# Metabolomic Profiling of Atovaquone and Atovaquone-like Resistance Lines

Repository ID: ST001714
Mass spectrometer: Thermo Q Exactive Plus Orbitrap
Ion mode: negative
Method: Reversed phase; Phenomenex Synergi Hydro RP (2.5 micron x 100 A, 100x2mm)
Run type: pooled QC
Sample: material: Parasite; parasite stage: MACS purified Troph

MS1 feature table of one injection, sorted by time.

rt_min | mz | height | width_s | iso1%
2.83 | 274.949 | 1.3e5 | 7 | 9
2.84 | 203.019 | 1.1e5 | 9 | -
2.85 | 375.023 | 1.2e5 | 9 | 14
2.91 | 215.140 | 1.4e5 | 8 | 10
2.95 | 223.020 | 7.2e5 | 37 | -
2.95 | 158.939 | 6.8e5 | 52 | -
2.95 | 181.072 | 1.7e5 | 40 | -
2.96 | 130.944 | 2.2e5 | 56 | -
2.96 | 198.931 | 1.1e5 | 35 | -
2.97 | 207.967 | 4.4e5 | 54 | -
3.01 | 225.017 | 4.6e5 | 9 | 6
3.01 | 214.988 | 2.9e5 | 8 | 5
3.04 | 288.977 | 9.8e4 | 8 | -
3.06 | 134.047 | 7.2e5 | 8 | -
3.06 | 271.055 | 5.2e5 | 9 | 9
3.06 | 217.083 | 3.4e5 | 8 | 9
3.06 | 135.045 | 1.1e5 | 41 | -
3.07 | 232.975 | 4.5e5 | 48 | -
3.07 | 263.994 | 3.3e5 | 49 | -
3.07 | 291.989 | 3.2e5 | 53 | -
3.07 | 293.037 | 2.3e5 | 8 | 8
3.07 | 287.020 | 1.6e5 | 8 | -
3.07 | 201.025 | 1.2e5 | 48 | -
3.07 | 201.957 | 9.8e4 | 54 | -
3.10 | 233.078 | 5.6e5 | 8 | 8
3.11 | 217.119 | 1.4e5 | 6 | 12
3.13 | 335.089 | 1.6e5 | 8 | -
3.15 | 260.089 | 3.0e5 | 9 | 11
3.18 | 285.070 | 1.3e5 | 9 | 11
3.22 | 412.220 | 4.1e5 | 7 | 17
3.22 | 460.180 | 1.4e5 | 10 | 15
3.23 | 246.073 | 3.8e5 | 9 | 10
3.23 | 395.191 | 1.6e5 | 9 | 20
3.24 | 201.124 | 2.7e5 | 8 | 10
3.24 | 301.065 | 1.2e5 | 10 | 9
3.29 | 169.048 | 3.0e5 | 46 | -
3.29 | 127.001 | 2.7e5 | 37 | -
3.29 | 158.118 | 1.6e5 | 116 | -
3.30 | 299.006 | 5.7e5 | 36 | 9
3.31 | 203.972 | 1.3e5 | 47 | -
3.32 | 178.973 | 2.4e5 | 37 | -
3.32 | 305.023 | 2.1e5 | 34 | -
3.32 | 243.062 | 1.1e5 | 8 | 10
3.32 | 143.021 | 9.9e4 | 48 | -
3.32 | 236.971 | 9.7e4 | 47 | -
3.33 | 96.970 | 6.6e5 | 63 | -
3.33 | 234.976 | 2.6e5 | 47 | -
3.33 | 202.987 | 1.5e5 | 36 | -
3.36 | 381.009 | 1.2e5 | 34 | -
3.38 | 218.006 | 2.3e5 | 47 | 20
3.40 | 336.119 | 1.3e5 | 6 | 12
3.41 | 375.152 | 1.2e5 | 15 | -
3.43 | 187.109 | 1.5e5 | 6 | 7
3.43 | 191.073 | 1.5e5 | 25 | -
3.44 | 250.031 | 5.1e5 | 4 | 8
3.44 | 326.017 | 2.2e5 | 4 | 9
3.44 | 332.034 | 1.0e5 | 4 | -
3.45 | 214.033 | 9.7e4 | 5 | -
3.46 | 244.014 | 7.3e5 | 6 | 7
3.46 | 266.004 | 2.2e5 | 12 | 8
3.46 | 353.028 | 2.2e5 | 5 | 11
3.46 | 359.045 | 1.3e5 | 7 | 12
3.46 | 146.067 | 1.1e5 | 2 | -
3.47 | 285.964 | 1.6e5 | 5 | 12
3.49 | 237.088 | 4.4e5 | 6 | 11
3.49 | 484.116 | 3.6e5 | 10 | 18
3.49 | 260.089 | 1.5e5 | 8 | -
3.49 | 258.978 | 1.1e5 | 8 | -
3.50 | 213.053 | 5.7e5 | 7 | 7
3.50 | 500.081 | 2.1e5 | 16 | -
3.50 | 146.014 | 1.6e5 | 3 | -
3.51 | 331.054 | 2.9e5 | 17 | 11
3.51 | 406.123 | 1.2e5 | 5 | 31
3.52 | 384.141 | 2.1e5 | 5 | 18
3.52 | 515.045 | 1.7e5 | 16 | 25
3.52 | 247.093 | 1.7e5 | 7 | -
3.53 | 331.046 | 7.6e5 | 19 | 11
3.53 | 347.018 | 2.1e5 | 17 | -
3.53 | 506.097 | 1.3e5 | 13 | -
3.53 | 133.014 | 1.0e5 | 16 | -
3.54 | 478.099 | 5.5e5 | 16 | 16
3.54 | 129.039 | 4.6e5 | 5 | -
3.54 | 96.969 | 3.5e5 | 6 | -
3.54 | 146.078 | 3.2e5 | 3 | -
3.54 | 146.068 | 2.3e5 | 4 | -
3.56 | 146.013 | 3.1e5 | 3 | -
3.57 | 146.071 | 2.3e5 | 3 | -
3.57 | 146.096 | 1.9e5 | 4 | -
3.57 | 146.019 | 1.7e5 | 9 | -
3.58 | 244.022 | 6.9e5 | 19 | -
3.58 | 145.795 | 5.3e5 | 3 | 9
3.58 | 183.970 | 4.7e5 | 14 | -
3.58 | 146.014 | 4.3e5 | 9 | -
3.58 | 146.296 | 2.7e5 | 7 | -
3.58 | 146.020 | 2.4e5 | 9 | -
3.58 | 149.053 | 1.9e5 | 10 | -
3.58 | 129.019 | 1.7e5 | 4 | -
3.59 | 201.981 | 3.6e5 | 14 | -
3.59 | 233.078 | 1.6e5 | 12 | -
3.59 | 349.019 | 1.0e5 | 16 | -
3.59 | 587.205 | 1.6e5 | 9 | 34
3.59 | 734.760 | 1.1e5 | 7 | -
3.60 | 493.063 | 2.6e5 | 16 | -
3.61 | 128.028 | 1.1e5 | 5 | -
3.62 | 734.258 | 2.6e5 | 7 | 31
3.62 | 246.971 | 1.3e5 | 13 | -
3.62 | 660.731 | 1.1e5 | 7 | -
3.63 | 146.065 | 6.2e5 | 3 | 13
3.63 | 146.014 | 4.4e5 | 6 | -
3.63 | 146.082 | 2.7e5 | 7 | -
3.63 | 146.298 | 2.1e5 | 7 | -
3.63 | 146.009 | 2.1e5 | 5 | -
3.63 | 129.019 | 1.9e5 | 6 | -
3.64 | 151.061 | 7.4e5 | 2 | -
3.64 | 146.061 | 6.2e5 | 10 | -
3.64 | 295.103 | 1.3e5 | 10 | -
3.64 | 101.061 | 1.2e5 | 355 | -
3.66 | 146.008 | 3.4e5 | 2 | -
3.66 | 146.083 | 2.0e5 | 5 | -
3.67 | 146.072 | 1.8e5 | 5 | -
3.68 | 129.039 | 6.1e5 | 5 | -
3.69 | 412.133 | 3.2e5 | 9 | 21
3.69 | 146.015 | 2.6e5 | 6 | -
3.70 | 146.028 | 3.9e5 | 8 | -
3.71 | 146.298 | 1.1e5 | 5 | -
3.72 | 117.929 | 3.7e5 | 100 | -
3.72 | 145.795 | 2.3e5 | 3 | -
3.75 | 300.120 | 2.6e5 | 11 | 15
3.75 | 229.117 | 1.0e5 | 4 | -
3.76 | 254.116 | 6.1e5 | 7 | -
3.76 | 561.136 | 1.4e5 | 9 | -
3.76 | 567.153 | 1.2e5 | 9 | 31
3.77 | 203.067 | 1.2e5 | 11 | -
3.78 | 230.080 | 3.8e5 | 10 | 7
3.78 | 115.921 | 1.7e5 | 37 | -
3.78 | 429.047 | 1.5e5 | 10 | -
3.79 | 168.028 | 5.7e5 | 26 | -
3.79 | 481.155 | 5.2e5 | 9 | 20
3.79 | 329.008 | 3.0e5 | 10 | 7
3.79 | 185.093 | 2.8e5 | 10 | 10
3.79 | 459.173 | 2.2e5 | 8 | 22
3.79 | 551.208 | 1.1e5 | 7 | -
3.80 | 327.060 | 1.3e5 | 11 | -
3.82 | 612.263 | 1.0e5 | 6 | 31
3.83 | 114.056 | 1.6e5 | 33 | -
3.83 | 414.083 | 1.2e5 | 8 | -
3.83 | 634.245 | 1.1e5 | 7 | 32
3.83 | 342.015 | 9.6e4 | 10 | -
3.84 | 244.014 | 4.5e5 | 25 | -
3.84 | 160.935 | 3.6e5 | 20 | -
3.84 | 404.155 | 2.8e5 | 8 | 19
3.84 | 373.209 | 2.1e5 | 9 | 15
3.84 | 420.100 | 1.7e5 | 11 | -
3.84 | 159.939 | 1.7e5 | 19 | -
3.85 | 327.051 | 1.6e5 | 10 | 16
3.88 | 333.068 | 1.2e5 | 10 | 16
3.91 | 289.115 | 2.3e5 | 11 | 14
3.92 | 296.136 | 2.8e5 | 7 | 12
3.95 | 326.017 | 1.4e5 | 23 | -
3.96 | 191.073 | 1.5e5 | 24 | -
3.97 | 158.939 | 5.1e5 | 138 | -
3.97 | 250.031 | 3.5e5 | 20 | 8
3.98 | 242.080 | 1.0e5 | 31 | -
3.99 | 219.077 | 2.5e5 | 7 | -
3.99 | 217.083 | 1.8e5 | 11 | -
4.03 | 180.088 | 6.5e5 | 207 | -
4.03 | 274.104 | 2.9e5 | 12 | 11
4.03 | 89.024 | 1.8e5 | 50 | -
4.03 | 140.012 | 1.6e5 | 31 | -
4.03 | 236.971 | 9.6e4 | 26 | -
4.08 | 156.991 | 2.2e5 | 28 | -
4.08 | 305.023 | 1.5e5 | 19 | 9
4.08 | 203.972 | 1.2e5 | 28 | -
4.08 | 357.142 | 9.6e4 | 11 | 15
4.12 | 201.025 | 1.1e5 | 28 | -
4.13 | 142.020 | 4.6e5 | 26 | -
4.13 | 178.973 | 2.1e5 | 22 | -
4.14 | 223.020 | 5.9e5 | 22 | -
4.14 | 299.006 | 5.4e5 | 21 | 9
4.14 | 232.975 | 4.2e5 | 29 | -
4.14 | 127.001 | 2.7e5 | 21 | -
4.14 | 234.976 | 2.5e5 | 25 | 7
4.14 | 381.009 | 1.1e5 | 20 | 10
4.15 | 202.987 | 1.5e5 | 22 | -
4.17 | 341.147 | 7.5e5 | 8 | 16
4.19 | 263.994 | 3.1e5 | 31 | 3
4.19 | 169.048 | 2.5e5 | 25 | 7
4.19 | 141.055 | 9.7e4 | 202 | -
4.26 | 431.178 | 2.1e5 | 7 | 16
4.26 | 250.093 | 1.8e5 | 10 | 11
4.26 | 314.136 | 9.9e4 | 12 | -
4.27 | 236.015 | 4.2e5 | 9 | 7
4.27 | 301.065 | 2.2e5 | 7 | -
4.28 | 312.001 | 1.7e5 | 7 | -
4.30 | 229.998 | 5.1e5 | 24 | -
4.31 | 251.989 | 1.8e5 | 23 | 7
4.31 | 119.017 | 9.9e4 | 4 | -
4.32 | 219.043 | 1.7e5 | 22 | -
4.32 | 304.984 | 1.4e5 | 21 | -
4.33 | 324.997 | 1.4e5 | 20 | -
